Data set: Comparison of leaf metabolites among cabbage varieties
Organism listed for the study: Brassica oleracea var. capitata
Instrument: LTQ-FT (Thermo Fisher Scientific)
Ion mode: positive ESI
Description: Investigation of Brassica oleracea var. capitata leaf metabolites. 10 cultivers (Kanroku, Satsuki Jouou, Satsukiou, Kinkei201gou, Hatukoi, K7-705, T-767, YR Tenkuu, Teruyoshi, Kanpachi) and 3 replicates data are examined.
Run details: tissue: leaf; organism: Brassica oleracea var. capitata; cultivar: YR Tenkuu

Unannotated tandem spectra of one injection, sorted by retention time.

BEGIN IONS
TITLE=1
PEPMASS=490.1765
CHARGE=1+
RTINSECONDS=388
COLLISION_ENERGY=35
148.114 100
327.692 5
324.929 4
310.233 3
END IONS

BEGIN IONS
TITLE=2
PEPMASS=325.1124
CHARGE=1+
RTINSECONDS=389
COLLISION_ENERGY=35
288.920 100
270.983 34
268.208 30
162.999 26
288.270 21
258.915 19
269.177 12
307.030 12
252.979 11
127.169 10
247.142 4
223.020 4
217.045 3
192.821 2
97.061 2
END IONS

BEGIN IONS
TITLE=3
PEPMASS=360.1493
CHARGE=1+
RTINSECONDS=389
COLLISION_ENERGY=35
324.985 100
342.937 58
342.237 21
324.135 19
288.879 16
307.048 8
180.132 7
127.148 6
162.994 6
198.212 5
145.118 5
306.296 5
258.959 3
288.103 2
END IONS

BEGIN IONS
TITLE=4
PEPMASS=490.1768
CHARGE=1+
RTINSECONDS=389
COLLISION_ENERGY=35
148.055 100
310.001 6
327.822 5
288.723 2
END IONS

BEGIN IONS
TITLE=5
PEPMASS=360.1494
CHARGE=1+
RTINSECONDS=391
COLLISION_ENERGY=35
324.917 100
342.901 62
324.199 27
288.990 17
180.078 8
342.142 8
307.003 7
198.112 6
276.708 6
306.266 6
163.082 6
145.018 5
258.875 4
END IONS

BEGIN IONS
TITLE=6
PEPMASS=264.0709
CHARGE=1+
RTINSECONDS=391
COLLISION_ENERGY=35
246.060 100
228.028 24
200.136 4
END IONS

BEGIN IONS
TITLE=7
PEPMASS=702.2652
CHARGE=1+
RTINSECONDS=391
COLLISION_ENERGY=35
246.097 100
684.122 54
END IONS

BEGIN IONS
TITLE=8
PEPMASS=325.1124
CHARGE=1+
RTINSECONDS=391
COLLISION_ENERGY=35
268.138 100
288.957 31
269.206 30
162.928 10
270.989 9
288.272 7
145.026 5
252.998 4
307.115 4
212.196 4
258.932 4
282.045 2
END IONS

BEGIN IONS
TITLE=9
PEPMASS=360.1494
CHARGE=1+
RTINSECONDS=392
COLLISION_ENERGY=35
324.948 100
342.943 48
289.053 13
324.153 11
306.725 10
342.025 7
180.185 6
198.143 5
145.072 3
127.130 3
258.878 3
323.273 3
END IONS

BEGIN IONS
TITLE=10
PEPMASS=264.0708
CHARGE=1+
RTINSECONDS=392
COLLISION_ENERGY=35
246.031 100
228.142 20
200.196 4
END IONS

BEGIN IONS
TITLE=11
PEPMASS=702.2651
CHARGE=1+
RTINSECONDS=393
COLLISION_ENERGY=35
685.230 100
426.544 31
END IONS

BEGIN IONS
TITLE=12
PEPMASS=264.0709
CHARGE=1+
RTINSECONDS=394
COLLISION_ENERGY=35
246.043 100
228.015 21
200.135 4
END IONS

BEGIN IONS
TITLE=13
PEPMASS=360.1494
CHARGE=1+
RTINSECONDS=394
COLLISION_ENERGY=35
324.866 100
342.734 53
324.166 15
288.958 13
306.875 7
198.137 6
180.120 5
162.913 5
145.125 4
127.133 4
258.725 3
288.207 3
305.983 2
END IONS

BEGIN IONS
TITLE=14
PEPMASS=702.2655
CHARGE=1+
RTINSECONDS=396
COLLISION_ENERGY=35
309.212 100
540.234 86
640.514 77
633.622 62
447.332 61
685.598 53
448.932 51
227.084 46
322.111 40
486.042 32
367.197 25
END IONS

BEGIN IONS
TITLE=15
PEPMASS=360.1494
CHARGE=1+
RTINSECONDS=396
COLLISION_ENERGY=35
324.840 100
342.713 62
324.194 21
289.083 13
180.023 8
306.915 8
162.950 7
198.175 5
127.050 4
288.275 4
145.126 3
306.180 3
276.875 2
259.081 2
END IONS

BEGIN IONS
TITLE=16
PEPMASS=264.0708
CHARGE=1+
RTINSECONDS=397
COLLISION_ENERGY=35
246.042 100
228.145 23
200.182 3
END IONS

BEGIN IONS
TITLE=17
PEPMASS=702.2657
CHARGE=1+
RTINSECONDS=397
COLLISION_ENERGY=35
540.047 100
685.124 43
436.498 42
522.093 32
501.520 19
670.542 15
586.309 14
480.773 10
246.252 7
END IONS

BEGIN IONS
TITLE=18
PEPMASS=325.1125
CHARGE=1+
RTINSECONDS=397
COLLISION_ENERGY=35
268.166 100
269.151 41
288.977 8
163.056 4
282.016 4
212.233 4
288.247 3
270.953 3
306.959 2
END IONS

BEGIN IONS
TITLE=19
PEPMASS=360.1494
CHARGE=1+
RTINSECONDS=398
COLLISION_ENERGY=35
325.000 100
342.738 69
324.340 40
288.975 12
180.142 9
307.022 8
162.990 7
198.085 6
127.157 4
145.039 3
259.148 2
306.302 2
END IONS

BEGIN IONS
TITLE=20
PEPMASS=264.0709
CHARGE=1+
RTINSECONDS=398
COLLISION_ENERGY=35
246.029 100
228.088 22
245.156 10
200.100 7
227.045 2
END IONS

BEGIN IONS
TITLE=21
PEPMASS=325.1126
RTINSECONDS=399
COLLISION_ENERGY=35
268.200 100
269.202 34
289.018 13
270.976 4
212.106 4
288.290 4
163.060 3
145.149 3
307.137 3
281.865 2
END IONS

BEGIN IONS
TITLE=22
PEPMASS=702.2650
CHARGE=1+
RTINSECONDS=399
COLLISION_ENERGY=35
248.874 100
271.255 81
493.091 65
510.203 60
433.035 36
479.897 33
540.082 30
477.511 28
503.267 27
315.306 24
503.936 22
END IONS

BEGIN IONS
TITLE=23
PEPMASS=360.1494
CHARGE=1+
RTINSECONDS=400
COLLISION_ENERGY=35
324.914 100
342.740 63
324.118 16
288.965 10
180.107 7
306.997 6
198.079 6
163.053 5
127.070 4
342.116 4
276.764 3
258.951 3
145.061 2
306.274 2
END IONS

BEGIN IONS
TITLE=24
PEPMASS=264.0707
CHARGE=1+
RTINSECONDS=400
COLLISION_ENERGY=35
245.953 100
228.076 26
200.204 5
198.137 3
218.116 2
END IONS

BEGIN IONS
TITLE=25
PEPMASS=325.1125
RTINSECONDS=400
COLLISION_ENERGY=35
268.137 100
269.194 31
288.776 18
307.106 7
271.068 6
163.032 5
212.224 3
147.195 3
END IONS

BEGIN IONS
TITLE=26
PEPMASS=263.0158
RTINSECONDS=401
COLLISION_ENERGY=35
245.058 100
226.981 26
228.068 16
134.144 16
185.063 12
203.066 7
217.228 5
246.034 4
199.163 3
END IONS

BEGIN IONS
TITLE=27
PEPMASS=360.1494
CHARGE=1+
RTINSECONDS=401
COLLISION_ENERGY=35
324.978 100
342.717 61
324.181 14
289.007 11
180.119 10
306.867 5
163.003 5
127.121 4
198.027 4
276.704 2
END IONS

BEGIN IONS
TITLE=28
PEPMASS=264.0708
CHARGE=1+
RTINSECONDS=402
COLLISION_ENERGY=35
246.014 100
228.189 28
200.101 6
216.020 3
174.072 2
198.135 2
END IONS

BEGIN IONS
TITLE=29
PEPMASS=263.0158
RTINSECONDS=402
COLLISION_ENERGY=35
245.061 100
226.997 24
228.126 16
134.103 14
217.144 9
185.051 8
203.128 5
130.095 4
246.151 4
199.235 3
147.086 3
148.111 3
END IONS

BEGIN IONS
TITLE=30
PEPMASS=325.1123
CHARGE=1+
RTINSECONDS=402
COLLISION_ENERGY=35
268.152 100
269.196 34
289.039 10
307.079 9
147.109 6
270.985 5
212.125 3
163.122 2
282.053 2
144.982 2
END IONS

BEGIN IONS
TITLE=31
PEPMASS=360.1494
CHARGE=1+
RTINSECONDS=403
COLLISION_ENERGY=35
324.818 100
342.976 52
289.005 15
342.254 14
306.976 8
198.131 7
180.027 6
163.090 5
145.031 4
306.303 4
127.054 3
259.081 2
288.214 2
END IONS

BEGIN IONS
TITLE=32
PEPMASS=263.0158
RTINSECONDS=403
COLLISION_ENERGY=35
245.027 100
227.122 35
217.155 17
228.175 17
134.123 17
185.225 11
130.087 11
147.058 10
203.011 8
199.156 7
244.164 6
246.073 5
148.035 5
187.003 3
END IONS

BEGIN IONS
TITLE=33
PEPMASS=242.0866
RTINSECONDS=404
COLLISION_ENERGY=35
198.130 100
224.079 85
180.131 47
224.993 29
110.126 22
206.944 10
189.085 8
206.193 3
138.040 3
END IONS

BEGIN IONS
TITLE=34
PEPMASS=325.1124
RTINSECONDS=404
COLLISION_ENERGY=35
268.200 100
269.198 27
288.985 11
307.084 7
147.194 4
271.028 3
212.269 3
162.956 2
END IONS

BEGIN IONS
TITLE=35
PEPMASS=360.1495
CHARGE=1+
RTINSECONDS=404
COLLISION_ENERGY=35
324.894 100
342.786 48
324.194 20
288.985 11
306.834 11
198.105 7
163.042 7
180.134 6
342.177 6
145.013 5
276.791 4
127.122 4
258.871 3
189.104 2
END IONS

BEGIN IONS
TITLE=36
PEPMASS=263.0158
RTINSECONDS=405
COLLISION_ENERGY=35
245.012 100
227.047 31
217.133 20
147.120 19
227.935 18
130.061 16
134.111 15
209.173 8
202.899 7
246.070 6
148.167 6
185.134 5
199.153 5
244.024 3
END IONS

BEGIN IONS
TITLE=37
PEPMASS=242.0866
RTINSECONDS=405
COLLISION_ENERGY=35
198.086 100
224.047 77
180.168 42
224.880 28
152.135 19
156.186 19
188.934 11
206.937 10
138.123 2
END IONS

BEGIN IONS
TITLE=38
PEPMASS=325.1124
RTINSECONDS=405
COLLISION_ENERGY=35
268.137 100
269.205 35
288.961 16
307.016 11
270.991 5
147.070 4
163.107 3
278.935 3
144.943 3
288.104 3
212.195 3
258.900 2
END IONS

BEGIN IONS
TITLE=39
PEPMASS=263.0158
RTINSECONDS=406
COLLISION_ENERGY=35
245.044 100
227.019 42
217.144 36
134.171 16
148.149 15
227.943 10
199.032 9
246.010 9
185.211 8
203.105 5
209.014 5
172.108 4
129.048 4
200.256 3
210.101 2
171.031 2
END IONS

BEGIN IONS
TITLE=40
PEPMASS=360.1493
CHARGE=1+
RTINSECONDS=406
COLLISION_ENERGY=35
324.824 100
342.856 46
288.988 11
324.026 11
180.097 7
307.016 6
341.821 6
162.885 5
198.035 4
127.092 3
276.859 3
145.066 3
259.081 2
END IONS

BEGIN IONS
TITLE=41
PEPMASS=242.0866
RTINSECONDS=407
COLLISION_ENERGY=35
224.082 100
198.082 94
180.208 40
225.026 31
152.108 19
110.115 19
156.193 18
189.040 18
206.981 11
206.226 4
138.046 3
END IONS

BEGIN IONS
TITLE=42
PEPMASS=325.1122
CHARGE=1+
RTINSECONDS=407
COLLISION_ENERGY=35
268.153 100
269.154 33
288.955 16
306.955 10
163.041 5
271.047 4
288.239 3
212.177 3
147.183 3
278.865 3
145.100 2
END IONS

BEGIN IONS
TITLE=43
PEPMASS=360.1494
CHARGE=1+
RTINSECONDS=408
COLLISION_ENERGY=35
324.888 100
342.985 31
342.352 24
288.779 14
136.035 12
119.122 8
198.120 6
307.091 5
162.891 4
145.096 4
228.085 3
180.082 3
306.158 3
244.274 3
341.280 3
227.156 2
246.175 2
END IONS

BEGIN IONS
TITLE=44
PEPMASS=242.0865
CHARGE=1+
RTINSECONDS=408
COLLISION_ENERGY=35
224.008 100
198.135 74
225.000 40
180.095 29
152.188 14
189.054 14
110.131 14
156.158 13
206.983 11
138.164 2
END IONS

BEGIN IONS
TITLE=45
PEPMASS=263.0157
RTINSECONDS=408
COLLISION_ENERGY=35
245.079 100
217.085 32
227.142 28
228.098 20
147.162 15
134.133 8
199.016 5
246.222 3
209.124 3
END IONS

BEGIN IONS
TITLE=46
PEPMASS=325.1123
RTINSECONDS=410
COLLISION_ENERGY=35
268.190 100
269.276 37
288.733 7
306.895 5
97.068 4
212.214 4
213.065 2
278.982 2
END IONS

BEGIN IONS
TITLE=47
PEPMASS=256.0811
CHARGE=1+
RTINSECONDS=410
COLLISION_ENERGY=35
124.052 100
END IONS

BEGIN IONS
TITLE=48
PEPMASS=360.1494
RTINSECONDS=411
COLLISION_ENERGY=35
324.930 100
136.143 75
119.077 29
324.127 25
306.817 12
198.171 11
163.026 10
341.020 10
244.168 10
289.318 9
228.193 8
231.210 8
144.951 8
226.230 7
227.061 7
247.137 6
134.007 5
271.094 5
END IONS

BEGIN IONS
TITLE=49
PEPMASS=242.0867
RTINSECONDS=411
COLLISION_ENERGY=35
224.067 100
224.982 50
198.091 24
188.985 14
206.947 14
177.074 10
180.165 10
235.034 3
152.145 3
234.095 3
130.140 3
END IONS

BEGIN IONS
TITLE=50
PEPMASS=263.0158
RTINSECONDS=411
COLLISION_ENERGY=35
245.110 100
217.146 37
228.112 22
227.034 22
199.221 10
148.092 9
147.126 7
246.275 6
185.128 3
134.142 3
200.019 2
172.136 2
END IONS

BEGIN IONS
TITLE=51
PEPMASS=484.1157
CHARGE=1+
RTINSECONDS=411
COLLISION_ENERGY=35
355.093 100
409.172 4
466.226 3
END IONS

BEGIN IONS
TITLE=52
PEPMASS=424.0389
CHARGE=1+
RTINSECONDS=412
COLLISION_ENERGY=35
405.187 100
201.100 24
344.028 20
249.133 17
193.182 15
284.808 14
182.143 10
290.168 9
260.884 8
359.309 8
261.956 8
406.034 7
303.326 7
360.984 5
387.426 5
407.394 5
END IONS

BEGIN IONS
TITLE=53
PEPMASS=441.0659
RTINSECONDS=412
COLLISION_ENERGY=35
423.055 100
312.164 62
376.892 45
394.983 30
380.892 24
277.284 23
307.112 21
156.150 11
387.217 9
320.148 8
343.958 8
130.094 7
362.712 6
290.292 5
179.129 5
245.026 5
338.988 4
411.256 4
END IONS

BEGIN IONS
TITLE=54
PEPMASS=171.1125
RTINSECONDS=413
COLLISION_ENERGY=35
139.053 100
153.174 27
154.137 7
143.058 5
135.131 2
END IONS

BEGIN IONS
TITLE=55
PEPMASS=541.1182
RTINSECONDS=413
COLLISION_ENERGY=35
343.802 100
460.758 72
423.491 14
343.120 13
412.197 11
299.065 10
459.737 9
378.692 6
424.235 6
314.297 4
493.659 3
355.276 3
311.013 3
410.983 3
END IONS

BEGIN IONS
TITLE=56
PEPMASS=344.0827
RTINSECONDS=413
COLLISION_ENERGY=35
181.973 100
118.084 26
311.061 12
132.041 8
326.265 7
229.277 2
END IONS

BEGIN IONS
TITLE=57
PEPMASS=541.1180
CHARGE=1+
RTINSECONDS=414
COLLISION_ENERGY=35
343.993 100
460.540 87
339.301 47
379.055 24
505.299 24
425.497 21
365.818 16
423.027 9
361.289 8
311.284 8
424.082 7
523.060 4
END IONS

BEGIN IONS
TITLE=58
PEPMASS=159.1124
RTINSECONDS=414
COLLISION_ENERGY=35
141.073 100
142.109 14
131.175 7
127.103 4
114.125 2
END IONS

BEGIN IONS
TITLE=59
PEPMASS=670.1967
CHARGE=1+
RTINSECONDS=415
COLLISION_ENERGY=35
538.283 100
343.692 58
246.257 39
225.235 36
507.295 26
459.743 14
END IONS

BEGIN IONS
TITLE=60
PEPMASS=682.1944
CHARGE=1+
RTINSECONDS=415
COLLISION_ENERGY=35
664.257 100
618.536 32
519.890 26
552.992 26
454.168 26
601.359 17
391.125 16
550.483 13
484.400 10
END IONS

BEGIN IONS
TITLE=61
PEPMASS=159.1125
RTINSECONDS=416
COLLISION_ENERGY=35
141.021 100
131.156 11
142.152 10
127.091 6
113.122 5
117.142 4
103.017 4
97.009 3
END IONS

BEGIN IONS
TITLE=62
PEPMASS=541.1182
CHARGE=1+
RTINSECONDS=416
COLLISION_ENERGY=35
343.991 100
412.183 81
379.041 54
423.428 54
372.038 46
339.387 42
424.158 41
522.928 39
505.380 38
443.021 35
312.199 33
438.465 28
182.051 24
480.859 18
365.060 15
298.990 10
523.711 7
170.210 7
END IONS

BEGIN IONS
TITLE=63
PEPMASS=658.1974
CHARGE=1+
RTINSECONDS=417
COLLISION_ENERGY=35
477.940 100
496.010 10
416.199 9
640.321 8
380.076 8
467.349 6
397.910 5
448.045 5
625.552 5
348.076 4
482.140 4
332.997 4
559.985 3
285.118 3
438.172 3
483.216 3
290.025 3
206.211 3
END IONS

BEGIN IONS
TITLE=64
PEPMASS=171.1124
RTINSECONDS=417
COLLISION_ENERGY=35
139.163 100
89.098 70
153.058 37
143.131 7
125.105 5
154.154 5
111.131 4
127.131 3
END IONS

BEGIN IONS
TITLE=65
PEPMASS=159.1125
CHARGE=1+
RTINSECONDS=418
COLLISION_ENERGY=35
141.054 100
142.148 5
113.096 5
131.080 5
127.098 4
117.149 3
103.093 2
END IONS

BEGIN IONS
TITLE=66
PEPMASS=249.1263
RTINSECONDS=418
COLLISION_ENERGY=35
118.130 100
173.101 15
231.116 4
115.062 4
END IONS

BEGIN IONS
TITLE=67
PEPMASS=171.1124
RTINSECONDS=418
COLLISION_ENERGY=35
139.078 100
89.126 76
153.061 33
125.117 8
143.115 8
154.090 6
111.078 3
99.037 3
141.078 2
END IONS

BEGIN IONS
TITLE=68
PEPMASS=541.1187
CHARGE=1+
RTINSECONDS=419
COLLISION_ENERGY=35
338.971 100
460.892 64
523.060 57
411.659 29
423.759 23
410.292 20
379.064 19
182.164 18
343.988 18
360.333 15
524.343 15
243.178 13
361.297 10
370.295 10
421.057 10
209.977 9
451.315 9
413.437 8
END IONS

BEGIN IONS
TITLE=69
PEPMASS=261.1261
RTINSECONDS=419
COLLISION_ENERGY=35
130.113 100
242.985 4
229.108 2
END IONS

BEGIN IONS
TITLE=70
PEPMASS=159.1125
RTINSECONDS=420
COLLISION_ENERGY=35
141.077 100
142.120 12
127.121 6
130.904 6
113.119 5
117.135 4
97.093 2
END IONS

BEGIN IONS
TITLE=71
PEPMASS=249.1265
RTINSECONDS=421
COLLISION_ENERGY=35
173.087 100
115.078 33
231.131 21
117.047 12
101.027 5
174.958 4
232.104 4
189.016 3
END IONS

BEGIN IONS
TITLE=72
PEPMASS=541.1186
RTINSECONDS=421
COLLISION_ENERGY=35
344.066 100
460.305 80
378.764 40
524.217 40
339.099 37
411.910 35
532.322 30
361.214 26
339.943 21
333.154 18
443.122 15
327.071 14
523.300 13
423.191 13
477.110 12
458.545 8
335.220 7
456.379 7
END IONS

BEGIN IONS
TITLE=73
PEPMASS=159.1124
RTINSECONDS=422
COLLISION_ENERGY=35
141.056 100
142.120 10
131.108 7
117.147 4
113.143 4
END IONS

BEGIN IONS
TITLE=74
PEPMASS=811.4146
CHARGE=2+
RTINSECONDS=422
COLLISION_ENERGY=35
736.632 100
680.080 50
737.457 19
1164.568 16
788.603 15
666.092 12
1165.568 11
787.898 11
680.975 10
723.065 8
793.165 7
1065.547 7
794.014 6
1222.577 6
722.382 6
1221.558 6
801.754 6
667.037 4
END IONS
